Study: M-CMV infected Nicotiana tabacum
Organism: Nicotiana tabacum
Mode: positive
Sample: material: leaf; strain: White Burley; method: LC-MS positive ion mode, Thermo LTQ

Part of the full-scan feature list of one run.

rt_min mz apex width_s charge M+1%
5.53 959.5 2.0e4 9 - -
5.53 648.7 1.9e4 13 1 65
5.53 667.5 1.6e4 4 - -
5.53 590.7 1.6e4 2 - -
5.53 502.4 1.5e4 3 - -
5.53 539.6 1.4e4 4 - -
5.53 228.2 1.4e4 11 - -
5.53 534.4 1.4e4 3 - -
5.53 284.5 1.3e4 2 - -
5.53 975.8 1.3e4 3 - -
5.53 899.1 1.2e4 5 - -
5.54 369.5 6.3e4 19 - -
5.54 723.7 6.1e4 2 1 47
5.54 847.8 4.3e4 3 - -
5.54 370.5 4.3e4 4 - -
5.54 375.4 2.6e4 4 - -
5.54 686.7 2.2e4 5 - -
5.54 371.3 2.0e4 6 - -
5.54 689.8 2.0e4 9 - -
5.54 685.3 1.9e4 3 - -
5.54 458.5 1.5e4 2 - -
5.54 986.1 1.3e4 4 - -
5.54 880.7 6.8e4 2 - -
5.54 780.7 6.6e4 4 1 62
5.54 905.6 3.9e4 4 - -
5.54 600.6 3.3e4 3 - -
5.54 368.6 2.9e4 9 - -
5.54 779.8 2.4e4 4 - -
5.54 691.7 2.1e4 3 - -
5.54 610.0 1.7e4 6 - -
5.54 719.4 1.4e4 4 - -
5.54 376.4 1.3e4 9 - -
5.54 818.7 1.3e4 13 - -
5.54 624.8 1.2e4 7 - -
5.55 815.8 2.0e4 5 - -
5.55 172.2 1.8e4 4 - -
5.55 352.3 1.7e4 4 - -
5.55 626.6 1.2e4 4 - -
5.56 958.7 2.9e4 5 - -
5.56 912.0 2.8e4 7 - -
5.56 816.8 1.7e4 5 1 77
5.56 288.2 1.7e4 5 - -
5.56 604.6 1.5e4 5 - -
5.57 703.6 3.4e4 7 1 51
5.57 706.6 3.3e4 6 1 66
5.57 626.2 1.5e4 5 - -
5.57 917.7 1.6e4 14 - -
5.57 898.2 1.5e4 6 - -
5.57 641.7 1.5e4 11 - -
5.57 341.4 1.4e4 6 - -
5.57 968.8 1.2e4 9 - -
5.57 985.3 1.2e4 7 - -
5.58 325.4 6.8e4 2 - -
5.58 320.3 5.5e4 2 - -
5.58 989.7 2.4e4 2 - -
5.58 716.6 2.2e4 7 - -
5.58 104.1 2.1e4 5 - -
5.58 853.2 2.0e4 5 - -
5.58 989.0 1.9e4 5 - -
5.58 884.9 1.5e4 6 - -
5.58 118.7 1.5e4 4 - -
5.58 826.9 1.4e4 3 - -
5.58 990.3 1.4e4 4 - -
5.58 426.4 1.4e4 5 - -
5.59 758.2 6.8e4 5 - -
5.59 760.2 5.1e4 3 1 58
5.59 765.6 3.1e4 6 - -
5.59 647.1 3.1e4 6 - -
5.59 665.4 2.3e4 8 - -
5.59 738.9 1.7e4 7 1 64
5.59 925.8 1.6e4 12 - -
5.59 942.7 1.5e4 6 - -
5.59 962.3 1.4e4 10 - -
5.59 997.5 1.2e4 12 1 64
5.59 930.9 1.2e4 4 - -
5.60 367.5 6.4e4 16 - -
5.60 887.3 2.9e4 3 - -
5.60 883.0 2.3e4 6 - -
5.60 495.0 2.2e4 4 - -
5.60 712.8 2.2e4 15 1 61
5.60 845.6 2.0e4 10 - -
5.60 646.7 1.5e4 6 - -
5.60 995.9 1.5e4 9 - -
5.60 952.9 1.3e4 4 - -
5.60 717.7 4.4e4 2 1 49
5.60 906.0 3.9e4 6 - -
5.60 331.5 3.4e4 2 - -
5.60 337.4 3.4e4 3 1 37
5.60 315.3 2.7e4 3 - -
5.60 843.8 2.3e4 3 - -
5.60 645.9 1.5e4 6 - -
5.60 980.0 1.3e4 12 - -
5.60 556.5 1.2e4 5 - -
5.61 90.9 6.7e4 6 - -
5.61 820.9 6.6e4 5 1 54
5.61 798.6 3.9e4 5 - -
5.61 853.9 3.7e4 13 1 60
5.61 866.9 3.5e4 4 1 70
5.61 863.6 3.5e4 8 - -
5.61 766.4 3.2e4 6 - -
5.61 859.6 2.9e4 5 - -
5.61 122.2 2.5e4 2 - -
5.61 836.7 2.5e4 20 - -
5.61 856.5 2.4e4 3 - -
5.61 857.8 2.3e4 18 - -
5.61 629.9 2.2e4 2 - -
5.61 715.9 1.9e4 7 - -
5.61 967.6 1.8e4 3 - -
5.61 838.3 1.6e4 5 - -
5.61 899.8 1.5e4 4 - -
5.61 335.4 1.4e4 7 - -
5.61 672.6 1.2e4 21 - -
5.61 654.1 1.2e4 3 - -
5.62 798.0 5.4e4 4 - -
5.62 711.8 4.8e4 11 - -
5.62 991.8 3.8e4 2 - -
5.62 902.0 3.7e4 5 - -
5.62 122.9 3.6e4 4 - -
5.62 789.8 3.5e4 2 - -
5.62 879.1 3.4e4 5 - -
5.62 647.7 3.3e4 9 - -
5.62 351.4 3.3e4 5 - -
5.62 844.5 3.0e4 5 - -
5.62 327.3 2.9e4 3 - -
5.62 291.2 2.8e4 5 - -
5.62 668.3 2.6e4 2 - -
5.62 989.8 2.6e4 3 - -
5.62 259.3 2.5e4 4 - -
5.62 628.8 2.3e4 3 - -
5.62 865.6 2.3e4 3 - -
5.62 878.0 2.2e4 5 - -
5.62 663.8 2.1e4 3 - -
5.62 313.3 1.9e4 2 - -
5.62 345.6 1.9e4 3 - -
5.62 892.2 1.8e4 6 - -
5.62 926.7 1.6e4 9 - -
5.62 947.7 1.6e4 6 - -
5.62 927.6 1.6e4 9 - -
5.62 827.9 1.6e4 3 1 66
5.62 627.4 1.5e4 5 - -
5.62 775.9 1.4e4 6 - -
5.62 662.2 1.4e4 4 - -
5.62 714.8 1.3e4 3 - -
5.62 725.6 1.3e4 4 - -
5.62 803.8 1.3e4 6 - -
5.63 292.2 6.2e4 2 1 28
5.63 372.3 5.0e4 4 1 34
5.63 380.3 4.1e4 5 - -
5.63 336.4 3.6e4 2 - -
5.63 377.5 3.5e4 2 1 24
5.63 893.9 3.1e4 15 - -
5.63 297.4 3.1e4 2 - -
5.63 835.7 2.7e4 10 - -
5.63 385.5 2.5e4 2 - -
5.63 673.7 1.5e4 3 - -
5.63 921.0 1.4e4 14 - -
5.63 827.2 1.3e4 4 - -
5.63 754.9 1.3e4 3 - -
5.64 909.8 4.7e4 36 1 55
5.64 994.8 1.4e4 8 - -
5.64 998.8 1.3e4 8 - -
5.64 986.8 1.3e4 13 - -
5.64 776.7 1.2e4 4 - -
5.64 905.2 4.7e4 15 - -
5.64 330.3 3.6e4 4 - -
5.64 429.5 2.2e4 7 - -
5.65 270.4 6.2e4 2 - -
5.65 346.2 5.8e4 5 1 28
5.65 449.6 4.8e4 3 1 34
5.65 311.4 3.5e4 2 - -
5.65 875.7 3.1e4 5 - -
5.65 427.4 2.9e4 3 - -
5.65 731.7 2.8e4 3 - -
5.65 350.4 2.7e4 5 - -
5.65 732.7 2.6e4 3 - -
5.65 648.6 1.8e4 5 - -
5.65 976.7 1.7e4 10 - -
5.65 394.3 1.7e4 4 - -
5.65 990.9 1.5e4 13 - -
5.65 973.7 1.4e4 3 1 88
5.65 355.5 1.4e4 3 - -
5.65 428.4 1.4e4 2 - -
5.65 755.8 1.3e4 5 - -
5.66 743.7 3.2e4 3 1 45
5.66 704.8 2.1e4 6 - -
5.66 797.5 1.2e4 5 - -
5.66 843.8 1.2e4 5 - -
5.67 938.1 2.4e4 6 - -
5.67 767.0 2.3e4 4 - -
5.67 667.6 1.8e4 6 - -
5.67 984.8 1.5e4 4 - -
5.67 738.4 1.4e4 3 - -
5.67 782.4 1.9e4 8 - -
5.67 929.3 1.8e4 2 - -
5.67 286.4 1.8e4 3 - -
5.67 804.0 1.6e4 3 - -
5.67 935.0 1.2e4 6 - -
5.68 654.1 1.8e4 4 - -
5.68 982.0 1.8e4 20 - -
5.68 662.5 1.7e4 3 - -
5.68 640.2 1.4e4 5 - -
5.68 118.2 1.4e4 17 - -
5.69 654.7 6.6e4 6 1 44
5.69 879.6 5.7e4 9 - -
5.69 784.7 2.8e4 4 - -
5.69 787.9 2.8e4 7 1 77
5.69 906.5 2.0e4 4 - -
5.69 323.3 1.8e4 3 - -
5.69 806.8 1.7e4 9 - -
5.69 877.6 1.6e4 4 - -
5.69 985.8 1.6e4 3 - -
5.69 690.4 1.5e4 9 - -
5.69 665.9 1.5e4 4 - -
5.70 271.4 5.0e4 6 - -
5.70 785.8 4.5e4 3 1 57
5.70 349.5 3.4e4 2 - -
5.70 676.9 2.6e4 5 1 57
5.70 565.7 1.9e4 2 - -
5.70 824.0 1.9e4 5 - -
5.70 940.9 1.8e4 5 - -
5.70 610.4 1.6e4 13 - -
5.70 983.9 1.4e4 9 - -
5.70 993.8 1.4e4 8 - -
5.70 768.1 1.4e4 8 - -
5.70 974.1 1.2e4 4 - -
5.71 907.8 5.3e4 32 - -
5.71 300.4 3.3e4 3 - -
5.71 913.5 2.7e4 4 - -
5.71 322.5 2.0e4 2 - -
5.71 911.7 1.9e4 11 - -
5.71 744.4 1.8e4 3 - -
5.71 831.9 5.3e4 2 - -
5.71 878.7 1.8e4 16 - -
5.71 823.7 1.8e4 10 - -
5.71 817.8 1.5e4 5 - -
5.71 656.8 1.4e4 13 - -
5.71 781.8 1.4e4 4 1 63
5.71 961.8 1.4e4 10 1 85
5.72 829.7 6.3e4 3 1 58
5.72 951.8 5.3e4 4 1 75
5.72 825.7 4.0e4 3 1 46
5.72 834.8 3.8e4 19 - -
5.72 834.3 3.6e4 7 1 80
5.72 305.3 3.6e4 4 - -
5.72 617.8 3.1e4 7 - -
5.72 295.5 2.8e4 3 - -
5.72 838.8 1.5e4 17 - -
5.72 774.7 1.2e4 2 - -
5.73 289.3 5.7e4 2 - -
5.73 790.1 5.5e4 3 - -
5.73 687.5 5.2e4 4 - -
5.73 311.4 4.1e4 2 1 20
5.73 824.5 2.1e4 6 - -
5.73 334.1 1.7e4 3 - -
5.73 970.9 1.3e4 3 - -
5.73 705.4 6.0e4 5 - -
5.73 836.1 2.2e4 4 - -
5.73 357.5 1.8e4 3 - -
5.73 704.0 1.8e4 3 - -
5.73 950.8 1.6e4 17 - -
5.73 972.0 1.5e4 3 - -
5.73 317.5 1.4e4 3 - -
5.73 640.5 1.4e4 6 - -
5.73 569.4 1.3e4 6 - -
5.73 981.6 1.3e4 4 - -
5.74 686.3 5.9e4 4 - -
5.74 886.8 4.5e4 32 - -
5.74 448.2 2.0e4 3 1 46
5.74 856.8 1.6e4 7 - -
5.75 832.2 5.0e4 4 1 84
5.75 975.7 5.0e4 4 1 47
5.75 827.8 2.9e4 7 1 64
5.75 854.8 2.6e4 8 - -
5.75 688.5 2.4e4 3 - -
5.75 895.0 2.3e4 15 - -
5.75 708.3 1.8e4 5 - -
5.75 618.8 1.4e4 11 - -
5.75 652.8 1.3e4 3 - -
5.76 902.9 2.6e4 16 - -
5.76 979.9 2.5e4 5 - -
5.76 906.9 2.4e4 5 - -
5.76 989.8 2.2e4 6 - -
5.76 928.1 2.2e4 4 - -
5.76 898.8 1.7e4 13 - -
5.76 614.6 1.6e4 6 - -
5.76 883.2 1.6e4 3 - -
5.76 972.5 1.6e4 4 - -
5.76 963.4 1.5e4 4 - -
5.76 926.9 1.3e4 10 - -
5.76 776.3 1.3e4 3 - -
5.76 908.8 3.7e4 33 - -
5.76 299.2 2.3e4 2 - -
5.76 964.7 2.0e4 8 1 60
5.76 633.6 1.9e4 3 - -
5.76 669.5 1.6e4 10 - -
5.76 940.4 1.4e4 9 - -
5.77 331.5 5.1e4 3 - -
5.77 421.1 3.8e4 1 - -
5.77 707.6 3.6e4 5 - -
5.77 964.2 3.3e4 2 - -
5.77 919.9 2.8e4 25 - -
5.77 999.5 2.8e4 4 - -
5.77 946.1 2.8e4 6 - -
5.77 489.1 2.3e4 3 - -
5.77 802.0 2.2e4 6 - -
5.77 944.9 1.9e4 9 - -
5.77 936.1 1.8e4 4 1 77
5.77 995.2 1.8e4 5 - -
5.77 744.0 1.5e4 5 - -
5.77 939.5 1.5e4 9 - -
5.77 971.4 1.4e4 3 - -
5.77 918.9 1.4e4 7 - -
5.77 994.2 1.3e4 3 - -
5.78 946.6 3.8e4 4 1 84
5.78 601.5 4.2e4 3 1 54
5.78 855.1 2.6e4 3 - -
5.78 856.4 2.4e4 5 - -
5.78 996.8 2.1e4 4 - -
5.78 949.6 1.9e4 8 - -
5.78 703.6 1.6e4 9 - -
5.78 917.3 1.4e4 2 - -
5.79 766.1 4.7e4 7 - -
5.79 773.4 4.0e4 5 1 47
5.79 911.9 2.7e4 8 - -
5.79 998.4 2.6e4 3 - -
5.79 400.3 2.3e4 3 - -
5.79 379.4 2.1e4 7 - -
5.79 374.3 2.0e4 5 - -
5.79 623.6 1.9e4 23 - -
5.79 680.0 1.7e4 8 - -
5.79 624.5 1.6e4 9 1 64
5.79 962.9 1.6e4 4 - -
5.79 184.3 1.3e4 4 - -
5.79 845.7 1.2e4 3 - -
5.79 986.2 1.2e4 6 - -
5.79 285.3 1.2e4 8 - -
5.80 915.1 5.0e4 3 - -
5.80 973.8 4.2e4 4 - -
5.80 852.3 2.5e4 4 - -
5.80 228.3 2.4e4 2 - -
5.80 996.1 1.7e4 4 - -
5.80 235.3 1.4e4 5 - -
5.81 879.6 5.1e4 4 - -
5.81 610.5 2.1e4 2 1 62
5.81 929.8 1.9e4 10 - -
5.81 795.9 1.9e4 4 - -
5.81 749.8 1.6e4 4 - -
5.81 585.5 1.4e4 6 - -
5.81 686.6 1.3e4 2 - -
5.81 990.2 1.2e4 4 - -
5.82 95.4 6.3e4 5 - -
5.82 882.3 3.1e4 6 - -
5.82 937.9 2.7e4 11 - -
5.82 977.9 2.2e4 4 - -
5.82 883.7 2.1e4 2 - -
5.82 704.4 1.8e4 2 - -
5.82 609.8 1.8e4 2 - -
5.82 847.0 1.7e4 4 - -
5.82 800.5 1.6e4 12 - -
5.82 856.0 1.5e4 4 - -
5.82 362.3 1.2e4 11 - -
5.82 683.9 1.9e4 3 - -
5.82 867.1 1.9e4 4 - -
5.82 340.6 1.6e4 3 - -
5.82 811.8 1.5e4 8 - -
5.83 906.5 2.6e4 6 - -
5.83 384.4 1.6e4 4 - -
5.84 936.5 3.8e4 6 - -
5.84 997.1 1.7e4 5 - -
5.84 764.9 1.7e4 5 - -
5.84 548.4 1.3e4 3 - -
5.85 910.7 2.6e4 27 - -
5.85 714.7 1.7e4 5 - -
5.85 715.5 1.4e4 4 - -
5.85 759.8 1.3e4 6 - -
5.85 716.5 1.2e4 16 - -
5.85 159.0 4.3e4 32 - -
5.85 905.3 3.5e4 3 - -
5.85 408.3 2.9e4 3 1 31
5.85 320.3 2.0e4 2 - -
5.85 228.2 1.7e4 2 - -
5.85 244.3 1.6e4 2 - -
5.85 365.4 1.6e4 4 - -
5.85 364.3 1.5e4 2 - -
5.85 216.2 1.3e4 5 - -
5.86 360.3 5.1e4 4 1 23
5.86 924.7 2.5e4 10 - -
5.86 366.5 1.6e4 4 - -
5.86 919.2 1.3e4 8 - -
5.86 768.1 1.2e4 6 - -
5.87 770.5 6.8e4 4 1 63
5.87 808.0 4.8e4 3 1 69
5.87 809.7 3.5e4 3 - -
5.87 912.6 3.1e4 24 - -
5.87 821.8 2.3e4 7 - -
5.87 923.8 2.0e4 14 - -
5.87 322.3 1.6e4 2 - -
5.87 774.1 1.5e4 4 - -
5.87 958.9 1.3e4 4 - -
5.87 157.1 1.2e4 4 - -
